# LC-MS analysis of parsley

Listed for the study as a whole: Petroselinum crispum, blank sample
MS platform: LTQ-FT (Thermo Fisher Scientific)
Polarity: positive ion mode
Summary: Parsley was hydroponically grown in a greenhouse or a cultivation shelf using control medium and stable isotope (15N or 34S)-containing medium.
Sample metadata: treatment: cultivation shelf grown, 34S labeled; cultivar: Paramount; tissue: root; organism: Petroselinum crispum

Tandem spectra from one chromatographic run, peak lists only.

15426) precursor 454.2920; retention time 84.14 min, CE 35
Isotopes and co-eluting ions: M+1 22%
313.300	60.5
319.329	1.6
351.135	1.4
393.297	4.9
399.181	1.8
408.269	1.1
411.365	1.0
417.293	1.0
422.468	1.2
436.270	100.0

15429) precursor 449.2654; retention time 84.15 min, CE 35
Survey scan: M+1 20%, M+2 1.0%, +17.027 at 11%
169.055	8.8
187.007	5.4
205.151	1.7
245.225	6.0
263.263	4.9
295.203	1.1
337.330	100.0
430.509	5.2
431.201	38.0

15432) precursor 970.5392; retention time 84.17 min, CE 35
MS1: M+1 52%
403.313	31.6
565.205	36.5
569.721	38.2
595.551	39.9
629.666	32.2
634.271	52.2
645.958	39.1
697.630	29.8
711.723	58.2
753.558	31.2
793.894	66.1
804.370	41.9
840.371	42.4
841.491	66.1
882.485	40.8
884.056	36.4
895.742	53.9
925.828	57.5
926.443	37.5
942.381	33.9
951.887	100.0
952.900	84.2

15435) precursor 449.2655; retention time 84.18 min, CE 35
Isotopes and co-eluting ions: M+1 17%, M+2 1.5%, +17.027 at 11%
169.034	7.6
187.091	4.7
205.159	1.4
245.262	4.8
302.354	1.2
337.340	100.0
431.147	38.0

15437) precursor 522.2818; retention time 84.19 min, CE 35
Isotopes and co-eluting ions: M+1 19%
337.323	100.0
424.388	1.6
504.277	17.3
505.401	6.2

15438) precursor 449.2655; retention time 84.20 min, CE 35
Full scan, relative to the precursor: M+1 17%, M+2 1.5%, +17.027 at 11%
169.020	13.2
187.020	14.2
205.127	6.5
245.173	7.1
246.247	2.9
263.302	5.7
264.216	3.7
272.302	3.6
277.339	2.3
300.260	21.6
318.211	3.5
319.329	3.3
337.311	100.0
338.336	81.6
376.379	2.4
390.365	2.5
391.434	5.2
422.501	3.3
431.227	50.2
432.261	31.7
433.264	2.3
440.927	3.9

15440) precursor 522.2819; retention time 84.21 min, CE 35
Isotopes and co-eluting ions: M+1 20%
337.336	100.0
503.655	2.7
504.341	10.3

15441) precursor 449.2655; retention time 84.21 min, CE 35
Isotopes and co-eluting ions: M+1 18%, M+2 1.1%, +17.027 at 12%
169.024	8.1
187.087	5.6
205.140	1.2
245.225	4.7
263.259	5.4
295.209	1.0
296.228	1.3
337.314	100.0
391.384	1.6
431.150	39.5

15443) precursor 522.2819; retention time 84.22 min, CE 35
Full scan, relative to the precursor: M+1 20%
337.331	100.0
338.330	33.7
424.388	1.1
504.266	14.8
505.336	7.7

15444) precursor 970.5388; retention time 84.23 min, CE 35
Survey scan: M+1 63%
398.416	22.5
483.264	30.6
491.317	19.6
538.145	18.9
557.294	21.7
602.140	33.0
658.463	24.3
661.575	21.1
693.457	25.7
697.460	23.3
701.651	20.1
727.641	26.6
752.217	35.4
807.585	18.7
822.734	24.9
823.369	25.7
841.612	26.0
895.555	100.0
896.494	30.8
909.882	82.9
951.467	27.3
952.473	98.2

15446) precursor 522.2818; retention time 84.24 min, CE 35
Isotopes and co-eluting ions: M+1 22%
337.316	100.0
503.589	2.7
504.298	10.4

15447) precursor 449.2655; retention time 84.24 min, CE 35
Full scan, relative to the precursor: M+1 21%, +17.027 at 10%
169.001	7.3
186.970	5.0
205.167	1.3
245.307	4.6
263.277	5.0
296.173	1.9
302.355	1.0
337.305	100.0
431.124	44.2

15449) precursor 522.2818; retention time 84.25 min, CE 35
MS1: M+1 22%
337.297	100.0
338.355	42.6
424.409	1.7
504.278	16.8
505.317	6.6

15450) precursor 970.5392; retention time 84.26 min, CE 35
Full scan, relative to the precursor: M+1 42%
304.300	28.0
314.310	33.0
428.125	28.8
505.571	27.6
536.858	60.3
596.295	38.2
615.487	44.2
678.398	30.0
692.319	44.5
697.631	37.3
726.446	67.0
780.743	27.3
823.053	35.0
841.093	100.0
882.372	57.4
889.913	29.2
895.542	39.0
925.873	54.2
926.831	75.3
934.623	53.3
938.981	74.8
951.908	38.1

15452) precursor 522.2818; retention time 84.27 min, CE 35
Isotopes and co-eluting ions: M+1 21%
337.405	100.0
503.730	5.0
504.351	8.2

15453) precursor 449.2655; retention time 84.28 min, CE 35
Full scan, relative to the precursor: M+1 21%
169.015	8.2
187.080	4.5
245.264	5.3
263.268	6.1
294.281	1.6
295.237	1.2
319.328	1.4
337.319	100.0
431.284	33.7

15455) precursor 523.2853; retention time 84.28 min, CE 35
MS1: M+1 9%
337.279	100.0
338.328	63.0
424.477	1.1
504.299	16.9
505.399	8.3

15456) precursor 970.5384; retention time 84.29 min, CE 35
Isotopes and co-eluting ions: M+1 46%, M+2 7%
292.144	18.2
431.364	20.7
458.419	12.9
465.131	15.8
521.106	20.1
563.336	13.3
626.429	35.3
629.636	20.3
634.448	15.0
660.750	26.6
739.521	28.7
741.259	34.6
804.784	41.7
823.846	18.5
852.467	14.5
877.464	17.4
908.514	20.7
926.897	47.1
934.466	13.2
951.854	62.2
952.604	100.0
953.773	14.6

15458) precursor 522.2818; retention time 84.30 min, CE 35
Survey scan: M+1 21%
263.216	1.0
337.317	100.0
350.433	1.3
503.581	2.4
504.383	10.0

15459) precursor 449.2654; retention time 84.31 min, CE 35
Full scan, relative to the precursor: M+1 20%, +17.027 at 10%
168.978	8.3
187.051	4.0
205.085	1.0
245.303	4.8
263.294	5.7
294.172	1.5
295.251	1.8
296.237	3.0
302.190	1.1
337.304	100.0
420.259	1.1
431.133	42.6

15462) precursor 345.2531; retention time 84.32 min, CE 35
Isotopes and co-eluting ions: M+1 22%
120.042	6.6
147.159	7.0
148.019	22.3
160.028	22.9
161.092	13.4
162.066	86.1
163.085	6.9
174.099	17.1
176.064	8.5
188.027	21.6
189.101	32.1
193.164	12.7
205.073	40.6
206.107	38.8
207.100	32.1
232.198	8.5
244.251	6.4
268.198	5.9
274.290	7.9
286.338	100.0
300.281	12.4
328.301	87.2

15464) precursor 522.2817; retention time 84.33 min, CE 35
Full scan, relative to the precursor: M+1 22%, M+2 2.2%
337.320	100.0
503.602	2.9
504.297	9.9

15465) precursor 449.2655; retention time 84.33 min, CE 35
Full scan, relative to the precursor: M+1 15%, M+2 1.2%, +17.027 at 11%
169.074	7.4
187.057	2.5
245.204	4.7
263.222	5.7
294.188	1.2
295.085	1.7
296.159	2.3
337.301	100.0
431.255	31.3

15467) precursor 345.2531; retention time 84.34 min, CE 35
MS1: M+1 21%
134.083	5.2
146.942	5.7
148.073	19.0
160.030	16.6
161.089	15.6
162.050	71.3
163.139	6.8
174.101	15.8
176.074	6.6
188.002	25.3
189.018	25.3
193.070	11.8
205.067	39.1
206.052	34.6
207.140	27.7
232.235	8.4
244.203	9.0
274.311	8.5
286.250	100.0
287.333	6.1
300.340	12.1
328.256	74.9

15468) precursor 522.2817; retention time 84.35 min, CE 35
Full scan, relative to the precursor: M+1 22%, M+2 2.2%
337.377	100.0
338.360	19.9
424.476	1.1
504.281	17.2
505.407	4.0

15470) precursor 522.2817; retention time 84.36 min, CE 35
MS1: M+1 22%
337.356	100.0
503.592	2.9
504.383	10.3

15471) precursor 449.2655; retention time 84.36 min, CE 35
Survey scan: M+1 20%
168.996	5.9
187.050	3.1
245.296	4.8
294.160	1.5
295.235	2.5
296.225	1.8
337.329	100.0
431.195	33.6

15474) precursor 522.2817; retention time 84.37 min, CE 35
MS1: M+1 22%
337.362	100.0
350.404	1.0
424.436	1.1
504.269	17.6
505.390	5.6

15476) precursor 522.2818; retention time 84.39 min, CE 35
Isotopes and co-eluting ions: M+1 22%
337.334	100.0
503.575	3.1
504.314	10.5

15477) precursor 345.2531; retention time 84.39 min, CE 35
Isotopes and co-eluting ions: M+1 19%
119.996	5.7
134.043	7.0
147.022	9.6
147.983	23.3
160.065	21.9
161.092	15.6
162.065	78.1
174.062	22.0
176.044	7.0
188.019	25.2
189.061	33.8
193.122	9.1
205.054	35.6
206.135	41.4
207.098	31.8
244.233	7.4
286.244	92.9
300.376	13.2
317.357	7.7
327.342	7.0
328.357	100.0
329.356	7.0

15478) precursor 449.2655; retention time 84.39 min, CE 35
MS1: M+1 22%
169.055	6.1
186.992	2.2
263.323	5.7
294.098	1.2
295.151	1.2
296.259	2.7
319.374	1.4
337.304	100.0
431.148	43.7

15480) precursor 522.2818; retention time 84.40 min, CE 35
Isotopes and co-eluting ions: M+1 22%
337.375	100.0
338.380	29.8
424.400	1.2
504.250	17.3
505.403	5.8

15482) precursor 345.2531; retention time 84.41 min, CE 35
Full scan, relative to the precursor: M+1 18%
120.098	6.8
134.039	6.5
147.091	6.2
148.040	19.9
159.966	22.4
161.012	13.4
162.043	84.0
174.055	20.5
176.066	11.0
188.074	25.2
189.131	29.4
193.101	13.5
205.052	40.1
206.055	41.3
207.194	30.2
232.279	10.7
244.200	6.0
274.305	8.4
286.238	100.0
300.278	13.5
327.240	7.2
328.274	92.0

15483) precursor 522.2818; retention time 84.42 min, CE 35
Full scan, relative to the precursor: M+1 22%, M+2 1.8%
337.356	100.0
503.591	2.8
504.382	9.3

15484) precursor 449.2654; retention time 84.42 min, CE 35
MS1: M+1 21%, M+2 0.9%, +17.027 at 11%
168.931	7.7
187.085	2.0
245.271	4.4
277.296	1.1
295.200	1.7
296.211	1.2
319.389	1.2
337.345	100.0
431.277	26.8

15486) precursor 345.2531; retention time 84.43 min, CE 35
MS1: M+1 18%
134.031	8.8
147.010	8.2
148.034	24.0
160.067	24.0
161.102	18.3
162.098	94.8
163.108	18.8
174.071	18.2
176.130	9.4
188.073	31.7
189.043	39.5
190.050	8.8
193.128	13.2
205.063	38.8
206.077	51.7
207.128	40.8
274.274	8.3
286.285	100.0
287.286	27.6
300.228	12.6
328.309	87.1
329.393	26.8

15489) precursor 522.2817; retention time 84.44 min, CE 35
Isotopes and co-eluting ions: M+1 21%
184.068	1.2
337.360	100.0
503.572	3.6
504.288	10.6

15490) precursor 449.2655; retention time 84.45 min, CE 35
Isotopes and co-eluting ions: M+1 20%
168.984	7.9
187.028	2.2
245.231	4.8
263.249	6.5
296.208	2.1
319.391	1.1
337.334	100.0
431.116	39.9

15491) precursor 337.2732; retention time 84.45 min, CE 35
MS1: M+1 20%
105.090	27.5
106.998	33.6
108.946	55.3
119.061	32.3
121.068	56.1
123.112	45.6
133.125	50.1
135.105	51.0
137.064	24.6
147.041	66.0
149.100	42.5
151.088	18.1
161.096	64.7
163.182	51.1
165.126	15.6
175.203	45.2
177.178	19.4
189.217	24.6
203.114	12.1
245.287	85.6
263.191	100.0
319.319	29.4

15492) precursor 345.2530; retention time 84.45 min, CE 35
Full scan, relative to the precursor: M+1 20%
134.085	7.5
146.970	8.4
148.029	29.8
159.964	23.5
161.129	23.8
162.056	98.2
163.128	18.3
174.099	24.0
188.111	25.6
189.083	37.2
190.111	9.4
193.132	10.9
205.090	48.4
206.138	56.4
207.198	43.2
232.230	10.6
274.333	8.5
286.252	100.0
287.281	31.0
300.230	13.9
328.315	94.8
329.322	26.3

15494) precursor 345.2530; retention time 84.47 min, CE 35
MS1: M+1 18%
120.080	6.2
134.076	6.4
146.024	5.3
147.005	5.4
148.003	23.7
160.075	20.1
161.044	16.3
162.042	92.1
163.074	6.1
174.184	18.8
176.165	10.4
188.039	19.9
189.041	36.5
193.162	11.2
205.084	42.6
206.121	42.9
207.065	37.1
232.242	6.5
268.222	5.6
286.271	100.0
328.303	96.7
329.270	5.6

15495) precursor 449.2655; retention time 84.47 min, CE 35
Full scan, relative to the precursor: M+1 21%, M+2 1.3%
169.048	7.6
186.994	2.8
245.264	4.2
295.164	1.7
296.241	1.3
337.418	100.0
348.417	1.1
417.271	1.0
430.668	8.2
431.270	30.9

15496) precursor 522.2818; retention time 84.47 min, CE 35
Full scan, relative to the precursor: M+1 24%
184.102	1.1
263.258	1.1
337.316	100.0
504.320	9.8

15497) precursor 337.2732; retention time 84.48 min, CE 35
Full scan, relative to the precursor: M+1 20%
105.021	34.5
107.084	34.7
109.084	57.2
111.095	15.5
119.055	39.8
121.112	60.0
122.972	39.8
133.082	56.1
134.982	44.7
137.013	23.4
147.093	48.7
149.108	62.7
151.133	19.7
161.134	64.6
163.061	41.2
175.168	59.1
177.121	16.2
179.004	15.2
189.180	33.2
245.294	77.8
263.300	100.0
319.298	31.1

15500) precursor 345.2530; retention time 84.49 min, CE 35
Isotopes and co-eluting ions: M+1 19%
120.127	5.3
134.019	6.7
147.006	5.2
148.079	18.6
159.996	19.5
161.077	15.7
162.122	80.0
163.148	6.0
174.077	16.1
176.109	8.2
187.985	26.0
189.032	34.4
193.092	9.6
205.073	35.6
206.073	39.3
207.173	30.4
232.274	9.1
268.269	4.9
286.289	100.0
317.234	4.2
328.299	86.1
329.279	5.3

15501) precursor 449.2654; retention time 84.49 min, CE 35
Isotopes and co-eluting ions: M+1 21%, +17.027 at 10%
169.053	8.2
187.004	2.0
245.273	5.6
263.222	6.2
296.189	1.1
319.369	1.3
337.346	100.0
431.236	34.0

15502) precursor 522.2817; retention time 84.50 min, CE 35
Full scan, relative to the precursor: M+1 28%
337.312	100.0
503.615	4.4
504.420	9.6

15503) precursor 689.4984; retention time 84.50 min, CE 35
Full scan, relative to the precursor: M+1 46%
249.032	19.4
316.213	26.4
327.055	18.8
370.079	23.8
393.469	18.8
498.697	18.2
507.374	17.8
508.297	28.9
509.314	67.0
523.509	23.4
527.178	17.8
568.618	17.3
588.525	31.6
589.325	22.0
606.589	46.9
615.767	22.3
631.675	23.1
645.144	17.6
653.670	17.5
657.384	23.7
670.745	27.2
671.529	100.0

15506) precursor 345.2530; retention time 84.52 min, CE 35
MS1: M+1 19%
120.027	6.4
134.090	7.4
147.070	7.8
148.085	24.0
160.005	21.3
161.090	16.8
162.031	90.7
163.118	6.1
174.075	20.9
176.080	8.4
188.040	25.7
189.019	28.4
193.093	11.1
205.097	44.3
206.052	44.3
207.116	31.2
232.213	13.1
244.205	5.9
286.263	100.0
300.343	13.4
328.276	97.9
329.364	9.1

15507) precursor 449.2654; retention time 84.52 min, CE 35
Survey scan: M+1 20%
169.065	8.1
187.062	2.1
245.296	4.5
263.225	5.7
296.255	1.3
337.358	100.0
417.282	1.0
419.969	1.1
431.232	33.0
440.439	1.0

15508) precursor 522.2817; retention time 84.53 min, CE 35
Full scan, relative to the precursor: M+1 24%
184.073	1.2
337.342	100.0
503.565	3.6
504.279	10.7

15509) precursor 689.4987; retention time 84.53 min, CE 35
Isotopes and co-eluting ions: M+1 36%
339.338	25.9
345.397	36.9
385.117	14.8
405.229	17.0
409.144	16.5
440.393	15.9
507.307	72.6
509.444	68.4
513.386	17.0
533.638	15.1
547.424	16.7
574.848	30.9
589.891	15.6
601.400	18.2
621.573	17.2
625.510	16.4
643.198	14.9
651.546	29.1
658.941	15.4
662.683	23.0
671.576	100.0
672.696	39.0

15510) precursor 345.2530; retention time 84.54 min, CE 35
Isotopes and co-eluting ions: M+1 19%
134.083	7.0
147.036	7.6
148.081	21.6
159.994	19.1
161.107	18.3
162.078	84.4
163.060	15.9
174.039	16.2
176.095	9.0
188.057	25.6
189.063	39.7
193.095	10.9
205.085	38.5
206.065	41.9
207.098	34.5
232.202	7.2
274.175	10.2
286.271	100.0
287.315	23.3
300.344	11.3
328.261	97.0
329.391	24.7

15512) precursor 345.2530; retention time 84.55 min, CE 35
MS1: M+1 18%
134.080	8.3
147.062	8.5
148.091	22.7
160.022	23.3
161.011	15.6
162.025	94.2
174.089	23.2
176.115	6.8
188.032	28.7
189.063	30.3
193.108	14.3
205.089	43.6
206.069	43.5
207.073	35.1
232.271	12.3
244.229	9.1
286.238	100.0
300.287	14.8
310.283	7.1
317.354	6.0
328.289	97.3
329.364	6.0

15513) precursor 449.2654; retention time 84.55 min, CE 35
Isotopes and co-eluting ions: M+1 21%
168.970	8.4
186.993	2.1
245.265	4.2
263.273	6.1
337.371	100.0
431.130	43.3

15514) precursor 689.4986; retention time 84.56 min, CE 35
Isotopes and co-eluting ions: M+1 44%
323.360	16.0
345.129	69.5
415.364	18.8
445.364	16.9
455.245	35.5
487.426	27.4
503.433	24.9
507.484	44.9
508.384	23.0
509.394	51.0
551.392	19.7
567.694	16.3
568.450	17.0
586.224	16.9
593.047	20.6
596.292	18.7
606.594	54.3
616.581	27.3
629.385	36.2
633.864	29.0
657.586	29.6
671.406	100.0

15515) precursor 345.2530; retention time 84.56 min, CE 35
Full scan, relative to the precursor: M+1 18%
147.026	9.2
147.986	24.6
159.960	18.9
161.029	20.0
162.060	96.5
163.072	17.9
174.055	21.1
188.072	28.0
189.068	40.8
190.142	9.5
193.126	12.0
205.066	46.5
206.101	47.0
207.218	38.6
232.207	8.9
274.339	9.1
286.245	100.0
287.315	27.7
300.341	12.7
310.368	7.5
328.330	79.1
329.383	28.2

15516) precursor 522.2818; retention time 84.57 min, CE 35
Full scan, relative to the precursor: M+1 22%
337.349	100.0
350.285	1.3
503.550	3.7
504.300	9.5

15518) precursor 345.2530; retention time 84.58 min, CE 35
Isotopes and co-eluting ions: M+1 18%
120.072	5.6
134.144	6.6
147.014	8.0
148.123	20.1
160.106	19.6
161.069	14.8
162.057	90.3
163.131	5.9
174.160	16.7
176.112	8.4
188.049	24.4
189.062	35.3
193.110	10.9
205.126	44.9
206.156	37.8
207.113	28.8
232.276	7.8
244.220	8.0
286.255	100.0
300.340	11.5
317.238	3.9
328.293	78.0

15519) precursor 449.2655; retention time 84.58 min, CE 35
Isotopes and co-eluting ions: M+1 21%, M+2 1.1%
169.046	9.2
187.054	2.2
245.290	4.3
263.315	5.0
337.310	100.0
431.123	34.3

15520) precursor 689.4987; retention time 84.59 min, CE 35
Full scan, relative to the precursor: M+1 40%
333.197	14.3
399.226	12.8
420.105	13.7
421.381	13.3
446.724	11.6
456.335	16.2
462.079	13.0
489.483	14.8
507.291	25.2
508.292	30.0
509.394	26.1
545.557	23.0
606.727	39.3
616.456	11.3
625.112	11.3
630.370	18.2
643.553	36.1
645.661	17.7
655.612	15.0
659.504	14.4
671.444	100.0
672.428	28.4

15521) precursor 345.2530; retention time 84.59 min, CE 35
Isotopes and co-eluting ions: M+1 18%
134.077	6.9
147.038	7.8
148.072	27.1
160.009	20.7
161.059	21.0
162.003	100.0
163.049	20.1
174.061	22.1
176.083	7.9
187.976	36.8
189.022	37.0
190.144	10.8
193.118	12.8
205.074	47.8
206.086	50.4
207.113	38.0
208.178	8.0
286.293	95.0
287.298	30.3
300.355	13.3
328.285	91.7
329.303	30.7

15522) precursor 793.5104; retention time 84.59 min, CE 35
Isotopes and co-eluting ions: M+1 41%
339.706	28.8
409.398	32.5
435.329	19.3
533.456	23.4
549.406	50.4
551.481	56.3
565.390	21.3
573.888	21.1
585.573	38.5
612.658	18.3
638.607	19.8
660.856	22.6
669.721	27.1
681.514	50.2
719.593	21.2
731.457	17.2
757.823	21.2
761.468	22.8
765.358	15.7
774.582	29.3
775.205	100.0
775.833	74.2
